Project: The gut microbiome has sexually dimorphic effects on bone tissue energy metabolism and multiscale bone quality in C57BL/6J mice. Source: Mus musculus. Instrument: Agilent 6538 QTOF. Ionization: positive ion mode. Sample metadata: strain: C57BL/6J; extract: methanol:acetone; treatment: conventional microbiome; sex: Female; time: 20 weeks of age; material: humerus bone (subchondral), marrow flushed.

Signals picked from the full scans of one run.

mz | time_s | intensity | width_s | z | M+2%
123.962 | 686 | 3.5e3 | 144 | - | -
120.964 | 686 | 3.4e3 | 30 | - | -
113.935 | 686 | 1.6e3 | 10 | - | -
194.932 | 687 | 1.6e3 | 71 | - | -
184.883 | 688 | 3.7e3 | 172 | - | -
108.961 | 688 | 3.5e3 | 11 | - | -
158.972 | 688 | 1.3e3 | 44 | - | -
132.099 | 688 | 1.2e3 | 7 | - | -
734.557 | 688 | 1.1e3 | 14 | - | -
241.877 | 690 | 1.3e3 | 15 | - | -
305.148 | 691 | 1.8e3 | 20 | - | -
132.899 | 691 | 1.4e3 | 26 | - | -
282.897 | 691 | 1.1e3 | 12 | - | -
156.074 | 691 | 8.6e2 | 11 | - | -
111.940 | 692 | 2.9e3 | 16 | - | -
381.291 | 692 | 9.2e2 | 18 | - | -
217.103 | 694 | 4.2e3 | 34 | - | -
213.881 | 694 | 1.3e3 | 16 | - | -
174.874 | 695 | 2.1e3 | 61 | - | -
295.188 | 695 | 1.8e3 | 54 | - | -
200.852 | 695 | 1.4e3 | 26 | - | -
217.097 | 697 | 4.6e3 | 10 | - | -
114.955 | 697 | 3.0e3 | 69 | - | -
288.918 | 697 | 2.0e3 | 98 | - | -
126.124 | 697 | 1.6e3 | 16 | - | -
289.155 | 697 | 8.7e2 | 14 | - | -
141.957 | 698 | 2.7e3 | 64 | - | -
105.940 | 698 | 1.5e3 | 19 | - | -
109.073 | 699 | 1.3e3 | 11 | - | -
132.099 | 699 | 1.3e3 | 11 | - | -
126.965 | 701 | 2.8e3 | 14 | - | -
126.089 | 701 | 9.9e2 | 25 | - | -
221.874 | 702 | 1.3e3 | 46 | - | -
141.953 | 703 | 2.5e3 | 12 | - | -
285.271 | 703 | 1.9e3 | 8 | - | -
100.928 | 705 | 1.9e3 | 84 | - | -
240.839 | 705 | 8.0e2 | 14 | - | -
301.134 | 707 | 1.5e3 | 8 | - | -
121.086 | 707 | 1.4e3 | 37 | - | -
319.219 | 707 | 1.2e3 | 11 | - | -
236.851 | 709 | 1.7e3 | 56 | - | -
132.075 | 709 | 1.6e3 | 50 | - | -
112.109 | 709 | 1.1e3 | 11 | - | -
124.160 | 709 | 1.1e3 | 26 | - | -
297.164 | 709 | 9.8e2 | 22 | - | -
323.221 | 709 | 9.3e2 | 18 | - | -
1243.954 | 709 | 8.0e2 | 18 | - | -
1521.953 | 710 | 1.1e3 | 37 | - | -
110.974 | 710 | 1.1e3 | 10 | - | -
166.128 | 712 | 2.0e3 | 20 | - | -
148.906 | 712 | 1.5e3 | 27 | - | -
104.005 | 712 | 1.1e3 | 15 | - | -
734.557 | 712 | 8.0e2 | 14 | - | -
115.956 | 713 | 3.4e3 | 56 | - | -
197.910 | 713 | 1.8e3 | 34 | - | -
123.135 | 713 | 1.8e3 | 289 | - | -
217.097 | 716 | 3.6e3 | 10 | - | -
134.891 | 716 | 2.1e3 | 15 | - | -
324.886 | 717 | 1.3e3 | 15 | - | -
226.152 | 717 | 1.2e3 | 19 | - | -
193.972 | 717 | 1.1e3 | 10 | - | -
114.088 | 717 | 8.0e2 | 16 | - | -
128.948 | 718 | 1.5e3 | 31 | - | -
267.113 | 718 | 1.2e3 | 11 | - | -
175.118 | 718 | 1.0e3 | 26 | - | -
241.877 | 720 | 1.6e3 | 23 | - | -
120.964 | 721 | 2.8e3 | 29 | - | -
111.943 | 721 | 2.1e3 | 12 | - | -
139.117 | 721 | 1.5e3 | 19 | - | -
108.961 | 722 | 3.0e3 | 16 | - | -
197.910 | 722 | 1.6e3 | 14 | - | -
113.939 | 724 | 1.6e3 | 20 | - | -
215.119 | 726 | 1.8e3 | 34 | - | -
200.852 | 726 | 1.3e3 | 45 | - | -
220.932 | 726 | 1.1e3 | 8 | - | -
124.175 | 726 | 8.1e2 | 16 | - | -
125.960 | 728 | 1.2e3 | 12 | - | -
236.851 | 728 | 1.2e3 | 16 | - | -
132.063 | 728 | 1.2e3 | 14 | - | -
381.291 | 728 | 1.0e3 | 12 | - | -
193.923 | 729 | 1.5e3 | 29 | - | -
113.935 | 731 | 1.5e3 | 29 | - | -
102.088 | 731 | 1.0e3 | 23 | - | -
158.946 | 731 | 8.6e2 | 15 | - | -
230.884 | 732 | 2.4e3 | 35 | - | -
134.891 | 732 | 1.5e3 | 12 | - | -
204.889 | 733 | 1.3e3 | 15 | - | -
1521.956 | 733 | 7.9e2 | 19 | - | -
142.945 | 735 | 1.1e3 | 12 | - | -
111.940 | 736 | 2.6e3 | 18 | - | -
305.154 | 736 | 1.9e3 | 74 | - | -
250.174 | 736 | 1.0e3 | 11 | - | -
116.928 | 739 | 1.2e3 | 11 | - | -
243.888 | 739 | 1.1e3 | 15 | - | -
243.936 | 739 | 1.0e3 | 20 | - | -
289.119 | 741 | 1.3e3 | 50 | - | -
222.895 | 741 | 1.2e3 | 16 | - | -
126.961 | 743 | 3.0e3 | 26 | - | -
204.884 | 743 | 1.9e3 | 11 | - | -
226.152 | 743 | 1.5e3 | 12 | - | -
301.140 | 744 | 1.0e3 | 11 | - | -
217.103 | 746 | 4.7e3 | 114 | - | -
120.964 | 746 | 2.4e3 | 14 | - | -
102.053 | 746 | 2.0e3 | 105 | - | -
197.910 | 746 | 1.3e3 | 8 | - | -
148.110 | 747 | 1.9e3 | 56 | - | -
130.155 | 748 | 1.4e3 | 31 | - | -
301.134 | 748 | 1.3e3 | 34 | - | -
110.941 | 750 | 2.8e3 | 69 | - | -
134.891 | 750 | 1.7e3 | 53 | - | -
246.857 | 750 | 8.4e2 | 8 | - | -
266.170 | 750 | 7.2e2 | 15 | - | -
113.935 | 751 | 1.9e3 | 12 | - | -
100.942 | 751 | 1.1e3 | 10 | - | -
256.902 | 752 | 1.6e3 | 71 | - | -
110.974 | 752 | 1.3e3 | 19 | - | -
239.234 | 752 | 1.2e3 | 20 | - | -
193.972 | 752 | 1.1e3 | 19 | - | -
201.883 | 754 | 1.2e3 | 25 | - | -
108.957 | 755 | 2.8e3 | 56 | - | -
204.884 | 755 | 1.4e3 | 34 | - | -
124.160 | 755 | 9.4e2 | 20 | - | -
175.118 | 755 | 8.2e2 | 11 | - | -
100.939 | 756 | 1.1e3 | 8 | - | -
140.915 | 759 | 1.4e3 | 12 | - | -
126.089 | 759 | 1.0e3 | 8 | - | -
197.910 | 761 | 9.8e2 | 5 | - | -
285.271 | 762 | 2.0e3 | 11 | - | -
323.221 | 762 | 1.1e3 | 14 | - | -
120.964 | 763 | 3.1e3 | 16 | - | -
215.119 | 763 | 1.6e3 | 67 | - | -
142.945 | 765 | 1.4e3 | 18 | - | -
295.188 | 765 | 1.4e3 | 37 | - | -
181.981 | 765 | 1.0e3 | 12 | - | -
137.106 | 766 | 3.8e3 | 161 | - | -
111.940 | 766 | 1.9e3 | 10 | - | -
166.128 | 766 | 1.8e3 | 59 | - | -
172.089 | 766 | 1.3e3 | 10 | - | -
132.899 | 766 | 1.2e3 | 18 | - | -
114.918 | 767 | 1.7e3 | 12 | - | -
114.088 | 767 | 1.3e3 | 20 | - | -
138.097 | 769 | 9.2e3 | 11 | - | -
100.956 | 769 | 6.4e3 | 8 | - | -
193.991 | 769 | 1.1e3 | 30 | - | -
297.164 | 770 | 1.2e3 | 11 | - | -
110.056 | 770 | 1.1e3 | 11 | - | -
141.953 | 771 | 2.4e3 | 57 | - | -
123.154 | 771 | 9.4e2 | 31 | - | -
100.928 | 773 | 1.7e3 | 11 | - | -
285.276 | 774 | 2.1e3 | 11 | - | -
112.109 | 774 | 1.5e3 | 19 | - | -
1243.954 | 774 | 1.0e3 | 80 | - | -
185.882 | 774 | 9.5e2 | 10 | - | -
267.113 | 774 | 8.7e2 | 16 | - | -
100.953 | 776 | 7.2e3 | 142 | - | -
239.234 | 776 | 1.5e3 | 19 | - | -
102.937 | 777 | 1.1e3 | 10 | - | -
166.936 | 777 | 1.1e3 | 12 | - | -
1521.956 | 777 | 9.3e2 | 30 | - | -
100.932 | 778 | 1.6e3 | 5 | - | -
158.976 | 778 | 1.4e3 | 10 | - | -
111.940 | 780 | 1.9e3 | 12 | - | -
294.896 | 780 | 1.4e3 | 12 | - | -
125.960 | 780 | 1.3e3 | 27 | - | -
141.957 | 781 | 2.2e3 | 14 | - | -
285.271 | 781 | 2.0e3 | 10 | - | -
160.176 | 781 | 1.5e3 | 54 | - | -
241.877 | 781 | 7.2e2 | 7 | - | -
222.895 | 782 | 1.3e3 | 15 | - | -
108.961 | 784 | 2.1e3 | 7 | - | -
226.152 | 784 | 1.2e3 | 34 | - | -
179.904 | 784 | 1.0e3 | 10 | - | -
226.901 | 784 | 1.0e3 | 10 | - | -
100.928 | 785 | 1.6e3 | 18 | - | -
109.073 | 785 | 7.9e2 | 8 | - | -
132.063 | 786 | 1.3e3 | 65 | - | -
158.959 | 786 | 1.1e3 | 15 | - | -
236.851 | 786 | 1.1e3 | 20 | - | -
295.188 | 788 | 1.2e3 | 35 | - | -
120.964 | 789 | 3.0e3 | 15 | - | -
113.939 | 789 | 1.6e3 | 22 | - | -
130.155 | 789 | 1.5e3 | 45 | - | -
285.276 | 791 | 2.2e3 | 16 | - | -
105.940 | 791 | 1.6e3 | 16 | - | -
121.086 | 791 | 1.2e3 | 11 | - | -
110.974 | 792 | 1.3e3 | 8 | - | -
148.906 | 793 | 1.6e3 | 7 | - | -
161.977 | 793 | 1.2e3 | 15 | - | -
106.062 | 793 | 1.1e3 | 8 | - | -
256.902 | 793 | 1.1e3 | 31 | - | -
297.164 | 795 | 1.4e3 | 15 | - | -
108.957 | 796 | 4.0e3 | 30 | - | -
241.877 | 796 | 1.3e3 | 8 | - | -
120.078 | 797 | 1.7e3 | 31 | - | -
204.889 | 797 | 1.5e3 | 15 | - | -
113.935 | 797 | 1.3e3 | 25 | - | -
193.991 | 797 | 1.1e3 | 25 | - | -
139.100 | 799 | 1.4e3 | 10 | - | -
164.925 | 800 | 2.8e3 | 153 | - | -
353.263 | 800 | 2.0e3 | 166 | - | -
166.936 | 800 | 1.5e3 | 10 | - | -
197.910 | 800 | 1.4e3 | 35 | - | -
107.006 | 800 | 1.3e3 | 15 | - | -
1521.956 | 800 | 9.8e2 | 40 | - | -
111.943 | 801 | 1.9e3 | 18 | - | -
104.104 | 803 | 1.5e3 | 26 | - | -
100.074 | 803 | 1.3e3 | 11 | - | -
122.946 | 804 | 1.6e3 | 19 | - | -
148.110 | 804 | 1.3e3 | 14 | - | -
193.928 | 804 | 1.1e3 | 15 | - | -
120.968 | 806 | 2.8e3 | 11 | - | -
160.176 | 806 | 1.3e3 | 33 | - | -
193.972 | 806 | 9.8e2 | 10 | - | -
174.148 | 808 | 2.3e3 | 14 | - | -
126.961 | 808 | 2.2e3 | 18 | - | -
175.915 | 808 | 9.6e2 | 19 | - | -
126.965 | 810 | 2.0e3 | 38 | - | -
285.271 | 810 | 1.8e3 | 15 | - | -
220.880 | 810 | 1.2e3 | 14 | - | -
152.901 | 810 | 8.6e2 | 12 | - | -
134.887 | 811 | 1.4e3 | 11 | - | -
116.928 | 811 | 1.3e3 | 53 | - | -
141.953 | 812 | 2.1e3 | 15 | - | -
158.959 | 812 | 1.4e3 | 30 | - | -
162.123 | 812 | 1.3e3 | 35 | - | -
132.071 | 812 | 1.2e3 | 23 | - | -
120.964 | 815 | 2.3e3 | 12 | - | -
114.088 | 815 | 1.5e3 | 20 | - | -
353.256 | 815 | 1.4e3 | 8 | - | -
162.903 | 816 | 9.2e2 | 12 | - | -
262.918 | 818 | 1.3e3 | 33 | - | -
174.874 | 818 | 1.2e3 | 15 | - | -
285.276 | 819 | 2.5e3 | 23 | - | -
161.977 | 819 | 1.8e3 | 25 | - | -
381.291 | 819 | 1.1e3 | 45 | - | -
132.899 | 822 | 1.0e3 | 11 | - | -
173.076 | 822 | 1.0e3 | 16 | - | -
305.154 | 823 | 1.7e3 | 15 | - | -
100.928 | 823 | 1.6e3 | 26 | - | -
112.109 | 823 | 1.4e3 | 29 | - | -
256.902 | 826 | 1.2e3 | 8 | - | -
282.897 | 826 | 8.2e2 | 14 | - | -
120.968 | 827 | 3.1e3 | 16 | - | -
111.940 | 827 | 2.4e3 | 22 | - | -
105.940 | 827 | 1.3e3 | 8 | - | -
132.063 | 827 | 9.8e2 | 10 | - | -
108.957 | 829 | 2.7e3 | 12 | - | -
243.888 | 829 | 9.5e2 | 14 | - | -
136.996 | 830 | 1.8e3 | 46 | - | -
295.188 | 830 | 1.4e3 | 7 | - | -
128.960 | 830 | 1.0e3 | 14 | - | -
259.108 | 830 | 9.0e2 | 14 | - | -
141.933 | 833 | 1.4e3 | 10 | - | -
226.173 | 833 | 1.2e3 | 11 | - | -
121.086 | 833 | 1.1e3 | 29 | - | -
134.891 | 834 | 1.5e3 | 22 | - | -
104.104 | 834 | 1.2e3 | 15 | - | -
262.918 | 835 | 1.6e3 | 94 | - | -
201.883 | 835 | 1.3e3 | 18 | - | -
100.074 | 835 | 1.2e3 | 25 | - | -
138.101 | 837 | 8.0e3 | 23 | - | -
217.097 | 837 | 3.9e3 | 8 | - | -
108.961 | 838 | 1.8e3 | 10 | - | -
130.155 | 838 | 1.5e3 | 102 | - | -
215.083 | 840 | 1.1e3 | 8 | - | -
113.939 | 840 | 1.1e3 | 11 | - | -
175.118 | 840 | 7.7e2 | 7 | - | -
198.909 | 841 | 1.3e3 | 22 | - | -
226.901 | 842 | 1.3e3 | 37 | - | -
297.158 | 844 | 1.2e3 | 11 | - | -
141.957 | 845 | 2.3e3 | 11 | - | -
158.972 | 845 | 1.5e3 | 57 | - | -
114.951 | 846 | 2.0e3 | 18 | - | -
161.977 | 848 | 1.8e3 | 23 | - | -
150.127 | 848 | 1.7e3 | 14 | - | -
108.957 | 849 | 2.8e3 | 53 | - | -
100.939 | 849 | 1.1e3 | 18 | - | -
381.291 | 849 | 9.7e2 | 7 | - | -
120.968 | 850 | 2.9e3 | 33 | - | -
105.068 | 850 | 1.2e3 | 12 | - | -
160.176 | 850 | 1.2e3 | 16 | - | -
239.234 | 850 | 1.2e3 | 33 | - | -
112.109 | 850 | 1.1e3 | 11 | - | -
139.104 | 850 | 9.7e2 | 12 | - | -
441.294 | 850 | 7.4e2 | 10 | - | -
193.972 | 852 | 9.8e2 | 22 | - | -
138.097 | 853 | 8.0e3 | 11 | - | -
124.963 | 853 | 3.7e3 | 233 | - | -
126.997 | 853 | 1.4e3 | 60 | - | -
124.986 | 853 | 7.6e2 | 7 | - | -
214.136 | 855 | 1.7e3 | 41 | - | -
134.093 | 855 | 1.5e3 | 22 | - | -
250.174 | 855 | 8.8e2 | 7 | - | -
215.119 | 856 | 1.8e3 | 46 | - | -
132.063 | 856 | 1.6e3 | 34 | - | -
130.982 | 856 | 1.0e3 | 20 | - | -
267.113 | 856 | 9.2e2 | 12 | - | -
425.210 | 857 | 1.5e3 | 10 | - | -
120.078 | 857 | 1.4e3 | 42 | - | -
172.089 | 857 | 1.3e3 | 35 | - | -
126.062 | 859 | 7.9e2 | 12 | - | -
217.097 | 860 | 3.8e3 | 15 | - | -
240.953 | 860 | 1.2e3 | 11 | - | -
120.949 | 860 | 1.2e3 | 10 | - | -
123.007 | 860 | 8.3e2 | 7 | - | -
107.006 | 861 | 2.1e3 | 27 | - | -
215.083 | 861 | 1.0e3 | 23 | - | -
1521.959 | 861 | 8.2e2 | 18 | - | -
138.101 | 864 | 7.5e3 | 11 | - | -
158.959 | 865 | 2.0e3 | 27 | - | -
1243.958 | 865 | 1.4e3 | 56 | - | -
193.991 | 865 | 1.2e3 | 26 | - | -
270.912 | 865 | 1.1e3 | 12 | - | -
126.997 | 865 | 1.0e3 | 11 | - | -
294.896 | 867 | 2.0e3 | 15 | - | -
204.884 | 867 | 1.5e3 | 19 | - | -
134.891 | 867 | 1.2e3 | 16 | - | -
217.103 | 868 | 5.1e3 | 87 | - | -
218.915 | 868 | 1.3e3 | 22 | - | -
139.104 | 868 | 1.2e3 | 8 | - | -
110.970 | 868 | 8.2e2 | 8 | - | -
160.176 | 870 | 1.2e3 | 27 | - | -
301.134 | 871 | 1.6e3 | 105 | - | -
137.000 | 872 | 1.9e3 | 19 | - | -
220.932 | 872 | 1.8e3 | 49 | - | -
139.100 | 874 | 1.3e3 | 7 | - | -
112.109 | 875 | 1.5e3 | 29 | - | -
212.140 | 875 | 1.4e3 | 30 | - | -
126.089 | 875 | 1.2e3 | 11 | - | -
168.951 | 875 | 1.2e3 | 14 | - | -
276.886 | 875 | 1.2e3 | 11 | - | -
285.276 | 876 | 2.3e3 | 23 | - | -
158.959 | 876 | 1.4e3 | 12 | - | -
106.062 | 876 | 1.2e3 | 108 | - | -
289.119 | 879 | 1.3e3 | 12 | - | -
110.056 | 880 | 1.0e3 | 27 | - | -
237.869 | 880 | 7.7e2 | 12 | - | -
140.915 | 882 | 8.1e2 | 5 | - | -
220.927 | 883 | 1.7e3 | 16 | - | -
114.914 | 883 | 1.6e3 | 52 | - | -
111.940 | 883 | 1.6e3 | 37 | - | -
204.884 | 883 | 9.8e2 | 12 | - | -
134.093 | 885 | 1.7e3 | 16 | - | -
158.972 | 885 | 1.5e3 | 15 | - | -
174.874 | 885 | 1.0e3 | 10 | - | -
285.271 | 886 | 2.4e3 | 40 | - | -
137.106 | 886 | 2.4e3 | 19 | - | -
295.188 | 886 | 1.8e3 | 67 | - | -
258.247 | 886 | 1.3e3 | 25 | - | -
110.970 | 887 | 1.4e3 | 14 | - | -
162.912 | 887 | 1.1e3 | 14 | - | -
214.136 | 889 | 1.5e3 | 48 | - | -
243.936 | 890 | 1.5e3 | 159 | - | -
294.896 | 891 | 1.6e3 | 40 | - | -
126.957 | 891 | 1.4e3 | 19 | - | -
245.095 | 893 | 1.6e3 | 106 | - | -
162.123 | 893 | 1.3e3 | 22 | - | -
134.940 | 893 | 1.3e3 | 16 | - | -
114.088 | 893 | 1.1e3 | 8 | - | -
138.994 | 894 | 1.2e3 | 18 | - | -
152.901 | 895 | 1.4e3 | 22 | - | -
138.101 | 897 | 7.0e3 | 15 | - | -
276.886 | 897 | 1.1e3 | 7 | - | -
120.968 | 898 | 2.4e3 | 11 | - | -
236.851 | 898 | 8.3e2 | 8 | - | -
105.940 | 901 | 1.3e3 | 25 | - | -
126.965 | 901 | 1.3e3 | 19 | - | -
139.002 | 901 | 1.2e3 | 11 | - | -
305.154 | 902 | 1.5e3 | 76 | - | -
102.123 | 902 | 1.3e3 | 15 | - | -
289.119 | 902 | 1.1e3 | 11 | - | -
150.123 | 904 | 2.2e3 | 83 | - | -
100.928 | 904 | 2.0e3 | 53 | - | -
112.109 | 904 | 1.5e3 | 72 | - | -
128.948 | 904 | 1.3e3 | 14 | - | -
137.102 | 905 | 3.1e3 | 7 | - | -
141.957 | 905 | 2.0e3 | 10 | - | -
381.291 | 905 | 1.5e3 | 93 | - | -
142.945 | 906 | 2.1e3 | 104 | - | -
256.902 | 906 | 1.0e3 | 29 | - | -
102.007 | 906 | 8.8e2 | 10 | - | -
173.076 | 908 | 1.2e3 | 18 | - | -
174.143 | 909 | 3.3e3 | 163 | - | -
239.234 | 909 | 1.7e3 | 10 | - | -
111.943 | 909 | 1.1e3 | 8 | - | -
137.106 | 910 | 2.6e3 | 14 | - | -
120.968 | 910 | 2.6e3 | 11 | - | -
143.995 | 910 | 2.5e3 | 25 | - | -
267.113 | 912 | 1.1e3 | 14 | - | -
141.953 | 913 | 2.4e3 | 49 | - | -
162.912 | 913 | 1.0e3 | 14 | - | -
297.164 | 916 | 1.4e3 | 31 | - | -
217.097 | 919 | 5.0e3 | 19 | - | -
425.210 | 919 | 9.2e2 | 30 | - | -
109.987 | 919 | 8.7e2 | 48 | - | -
305.148 | 920 | 1.5e3 | 16 | - | -
193.923 | 920 | 1.2e3 | 37 | - | -
114.955 | 921 | 1.5e3 | 10 | - | -
152.115 | 923 | 1.8e3 | 87 | - | -
148.906 | 924 | 1.5e3 | 95 | - | -
